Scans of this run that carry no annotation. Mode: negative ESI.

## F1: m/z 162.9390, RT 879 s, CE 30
```text
(61.9870, 1.00)
```

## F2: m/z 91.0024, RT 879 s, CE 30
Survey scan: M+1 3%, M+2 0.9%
```text
(80.4625, 1.00)
(74.4336, 0.96)
(80.7318, 0.87)
(55.6710, 0.86)
(80.4430, 0.84)
(83.2578, 0.83)
```

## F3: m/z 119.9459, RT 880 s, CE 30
```text
(61.9870, 1.00)
```

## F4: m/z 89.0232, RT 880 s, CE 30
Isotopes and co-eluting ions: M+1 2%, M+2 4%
```text
(89.0232, 1.00)
(51.2752, 0.25)
(65.3732, 0.24)
```

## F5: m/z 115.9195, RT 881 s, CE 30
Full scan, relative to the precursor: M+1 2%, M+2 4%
```text
(115.9200, 1.00)
(84.7801, 0.26)
```

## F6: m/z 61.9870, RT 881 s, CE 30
```text
(61.9870, 1.00)
```

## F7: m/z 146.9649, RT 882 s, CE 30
```text
(61.9870, 1.00)
```

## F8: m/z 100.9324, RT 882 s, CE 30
```text
(100.9323, 1.00)
(73.0282, 0.11)
(59.0126, 0.07)
```

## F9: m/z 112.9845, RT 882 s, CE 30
```text
(68.9944, 1.00)
(53.0580, 0.43)
```

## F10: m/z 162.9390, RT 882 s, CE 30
```text
(61.9870, 1.00)
```

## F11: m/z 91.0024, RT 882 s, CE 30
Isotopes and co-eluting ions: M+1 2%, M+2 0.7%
```text
(79.1291, 1.00)
(73.0079, 0.89)
(54.3988, 0.80)
```

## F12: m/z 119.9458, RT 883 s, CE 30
```text
(61.9870, 1.00)
```

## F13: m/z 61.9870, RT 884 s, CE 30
```text
(61.9870, 1.00)
```

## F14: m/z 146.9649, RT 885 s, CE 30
```text
(61.9870, 1.00)
```

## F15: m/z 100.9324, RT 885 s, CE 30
```text
(100.9324, 1.00)
(73.0282, 0.11)
(59.0125, 0.09)
(86.9016, 0.02)
```

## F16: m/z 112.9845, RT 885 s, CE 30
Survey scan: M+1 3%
```text
(68.9944, 1.00)
(80.3770, 0.44)
(60.7959, 0.43)
```

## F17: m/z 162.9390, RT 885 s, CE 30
```text
(61.9870, 1.00)
```

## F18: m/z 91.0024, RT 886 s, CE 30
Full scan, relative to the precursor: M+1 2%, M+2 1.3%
```text
(68.2777, 1.00)
(82.8451, 0.81)
```

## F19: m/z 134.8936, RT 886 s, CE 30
```text
(134.8937, 1.00)
(66.4542, 0.02)
```

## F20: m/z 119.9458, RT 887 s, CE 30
```text
(61.9870, 1.00)
```

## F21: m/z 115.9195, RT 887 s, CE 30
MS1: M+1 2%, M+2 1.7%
```text
(115.9200, 1.00)
(62.9952, 0.56)
(59.0144, 0.52)
```

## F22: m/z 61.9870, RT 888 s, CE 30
```text
(61.9870, 1.00)
```

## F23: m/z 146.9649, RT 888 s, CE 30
```text
(61.9870, 1.00)
```

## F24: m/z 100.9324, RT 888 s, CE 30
```text
(100.9324, 1.00)
(73.0281, 0.11)
(59.0126, 0.07)
(56.0158, 0.02)
(57.0418, 0.02)
```

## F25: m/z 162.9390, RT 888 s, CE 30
```text
(61.9870, 1.00)
```

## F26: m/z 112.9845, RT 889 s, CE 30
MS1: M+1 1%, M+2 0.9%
```text
(68.9948, 1.00)
(91.4487, 0.37)
(94.2020, 0.37)
(63.6511, 0.35)
(66.6822, 0.35)
(62.3696, 0.32)
```

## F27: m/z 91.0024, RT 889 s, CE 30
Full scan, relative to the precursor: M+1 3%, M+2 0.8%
```text
(55.8977, 1.00)
(84.7338, 0.93)
```

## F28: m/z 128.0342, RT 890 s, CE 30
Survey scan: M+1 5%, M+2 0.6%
```text
(128.0342, 1.00)
(92.0562, 0.02)
```

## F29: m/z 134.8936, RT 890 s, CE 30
```text
(134.8937, 1.00)
(59.9792, 0.02)
```

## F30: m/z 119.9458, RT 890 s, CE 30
```text
(61.9870, 1.00)
```

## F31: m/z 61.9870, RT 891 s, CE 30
```text
(61.9870, 1.00)
```

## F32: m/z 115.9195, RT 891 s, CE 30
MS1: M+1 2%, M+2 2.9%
```text
(115.9196, 1.00)
(89.0134, 0.28)
(69.0327, 0.17)
```

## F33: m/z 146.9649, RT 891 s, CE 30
```text
(61.9870, 1.00)
```

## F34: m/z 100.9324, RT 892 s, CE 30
```text
(100.9324, 1.00)
(73.0283, 0.12)
(59.0124, 0.04)
(80.0157, 0.02)
(93.8865, 0.02)
```

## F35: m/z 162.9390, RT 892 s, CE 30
```text
(61.9870, 1.00)
```

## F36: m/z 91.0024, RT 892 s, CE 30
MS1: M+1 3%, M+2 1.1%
```text
(63.4270, 1.00)
(64.6729, 0.98)
(60.6197, 0.93)
(51.2316, 0.92)
```

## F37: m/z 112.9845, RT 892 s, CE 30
```text
(68.9946, 1.00)
(89.8167, 0.31)
(50.1068, 0.30)
(64.5372, 0.28)
(80.2035, 0.24)
```

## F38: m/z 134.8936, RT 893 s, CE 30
```text
(134.8936, 1.00)
(62.8915, 0.03)
(101.1303, 0.02)
```

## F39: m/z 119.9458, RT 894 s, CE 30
```text
(61.9870, 1.00)
```

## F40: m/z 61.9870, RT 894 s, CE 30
```text
(61.9870, 1.00)
```

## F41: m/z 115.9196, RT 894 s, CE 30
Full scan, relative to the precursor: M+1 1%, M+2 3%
```text
(115.9197, 1.00)
(53.0226, 0.61)
(101.9730, 0.52)
```

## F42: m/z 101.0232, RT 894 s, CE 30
```text
(73.0282, 1.00)
(59.0125, 0.94)
(101.0230, 0.31)
(50.9982, 0.16)
```

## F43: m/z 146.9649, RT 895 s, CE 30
```text
(61.9870, 1.00)
```

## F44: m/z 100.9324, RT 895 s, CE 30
```text
(100.9324, 1.00)
(73.0280, 0.09)
(59.0126, 0.03)
```

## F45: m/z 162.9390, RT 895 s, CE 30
```text
(61.9870, 1.00)
```

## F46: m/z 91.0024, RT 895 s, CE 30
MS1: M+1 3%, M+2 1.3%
```text
(72.7409, 1.00)
(52.7609, 0.71)
(72.5269, 0.69)
```

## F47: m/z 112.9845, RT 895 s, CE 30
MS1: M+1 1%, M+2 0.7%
```text
(68.9947, 1.00)
(87.5903, 0.83)
(59.9729, 0.73)
(53.8616, 0.68)
```

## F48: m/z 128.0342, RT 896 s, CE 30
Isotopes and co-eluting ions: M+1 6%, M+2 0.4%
```text
(128.0342, 1.00)
(118.8909, 0.02)
(80.9624, 0.02)
(76.5628, 0.02)
(59.2310, 0.02)
(75.6237, 0.02)
(74.4299, 0.02)
(70.1881, 0.02)
(55.6094, 0.02)
(86.7007, 0.02)
(81.8479, 0.02)
```

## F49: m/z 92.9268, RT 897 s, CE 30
```text
(92.9266, 1.00)
```

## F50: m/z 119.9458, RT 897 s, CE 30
```text
(61.9870, 1.00)
```

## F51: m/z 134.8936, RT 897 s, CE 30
```text
(134.8938, 1.00)
(60.5381, 0.03)
(106.1994, 0.03)
(117.0978, 0.02)
```

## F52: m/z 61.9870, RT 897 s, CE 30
```text
(61.9870, 1.00)
```

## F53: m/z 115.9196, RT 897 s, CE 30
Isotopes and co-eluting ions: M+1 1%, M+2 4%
```text
(115.9196, 1.00)
(89.0131, 0.40)
```

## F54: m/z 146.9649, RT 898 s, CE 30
```text
(61.9870, 1.00)
```

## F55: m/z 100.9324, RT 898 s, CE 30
```text
(100.9324, 1.00)
(73.0282, 0.10)
(59.0127, 0.02)
```

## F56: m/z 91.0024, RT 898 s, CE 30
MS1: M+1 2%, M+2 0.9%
```text
(82.6932, 1.00)
(62.6504, 0.90)
```

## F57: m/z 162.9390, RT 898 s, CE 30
```text
(61.9870, 1.00)
```

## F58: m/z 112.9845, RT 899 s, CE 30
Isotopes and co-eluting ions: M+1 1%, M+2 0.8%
```text
(68.9943, 1.00)
(64.4028, 0.63)
(105.7689, 0.63)
(69.6241, 0.62)
(90.0020, 0.61)
```

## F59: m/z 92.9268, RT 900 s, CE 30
```text
(92.9267, 1.00)
(50.4353, 0.18)
```

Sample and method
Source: Arabidopsis thaliana
Mass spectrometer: Thermo Q Exactive HF hybrid Orbitrap
Run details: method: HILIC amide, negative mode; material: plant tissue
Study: Arabidopsis Nit1 knockout metabolomics
Accession: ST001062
